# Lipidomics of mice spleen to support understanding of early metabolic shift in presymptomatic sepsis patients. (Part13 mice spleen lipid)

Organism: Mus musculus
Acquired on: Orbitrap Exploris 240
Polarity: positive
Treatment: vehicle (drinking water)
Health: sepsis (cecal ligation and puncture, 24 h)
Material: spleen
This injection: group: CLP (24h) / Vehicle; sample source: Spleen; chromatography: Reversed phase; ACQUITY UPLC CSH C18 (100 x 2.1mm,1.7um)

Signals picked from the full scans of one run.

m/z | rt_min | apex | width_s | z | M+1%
566.212 | 5.11 | 1.0e6 | 5 | 1 | 52
972.164 | 5.11 | 8.4e5 | 9 | 1 | 87
822.146 | 5.11 | 6.7e5 | 5 | 1 | 77
1028.227 | 5.11 | 3.1e5 | 8 | 1 | 88
448.391 | 5.11 | 3.0e5 | 6 | 1 | 39
429.373 | 5.13 | 7.9e5 | 5 | 1 | 42
840.575 | 5.14 | 8.2e5 | 5 | 1 | 50
814.559 | 5.16 | 8.8e5 | 5 | 1 | 52
595.137 | 5.16 | 5.2e5 | 5 | 1 | 58
797.533 | 5.16 | 2.7e5 | 5 | 1 | 40
535.170 | 5.17 | 1.6e6 | 6 | 1 | 49
552.197 | 5.17 | 8.2e5 | 6 | 1 | 51
431.352 | 5.17 | 4.0e5 | 5 | 1 | 30
366.373 | 5.17 | 3.5e5 | 5 | 1 | 31
684.454 | 5.17 | 3.1e5 | 5 | 1 | 43
778.538 | 5.18 | 7.1e5 | 7 | 1 | 46
900.560 | 5.18 | 4.8e5 | 5 | 1 | 53
504.441 | 5.18 | 3.7e5 | 5 | 1 | 32
926.249 | 5.20 | 1.0e6 | 6 | 1 | 84
788.543 | 5.20 | 3.8e5 | 6 | 1 | 47
672.454 | 5.21 | 3.0e5 | 14 | 1 | 54
650.470 | 5.22 | 4.0e5 | 7 | 1 | 45
714.214 | 5.25 | 4.5e5 | 5 | 1 | 69
678.507 | 5.25 | 3.9e5 | 7 | 1 | 44
707.112 | 5.26 | 4.9e5 | 5 | 1 | 53
669.155 | 5.27 | 2.4e6 | 5 | - | -
670.156 | 5.27 | 1.7e6 | 5 | - | -
671.154 | 5.27 | 1.4e6 | 5 | - | -
780.554 | 5.29 | 1.1e6 | 6 | 1 | 46
789.197 | 5.29 | 4.4e5 | 5 | - | -
667.177 | 5.29 | 2.9e5 | 5 | 1 | 59
767.135 | 5.30 | 3.4e6 | 6 | 1 | 72
745.154 | 5.30 | 9.3e5 | 5 | - | -
554.175 | 5.30 | 4.7e5 | 73 | - | -
746.154 | 5.31 | 7.4e5 | 5 | - | -
747.153 | 5.31 | 6.5e5 | 5 | 1 | 56
674.166 | 5.31 | 5.1e5 | 7 | 1 | 47
788.196 | 5.31 | 4.8e5 | 5 | - | -
818.242 | 5.32 | 2.0e6 | 6 | 1 | 82
673.167 | 5.32 | 6.2e5 | 5 | - | -
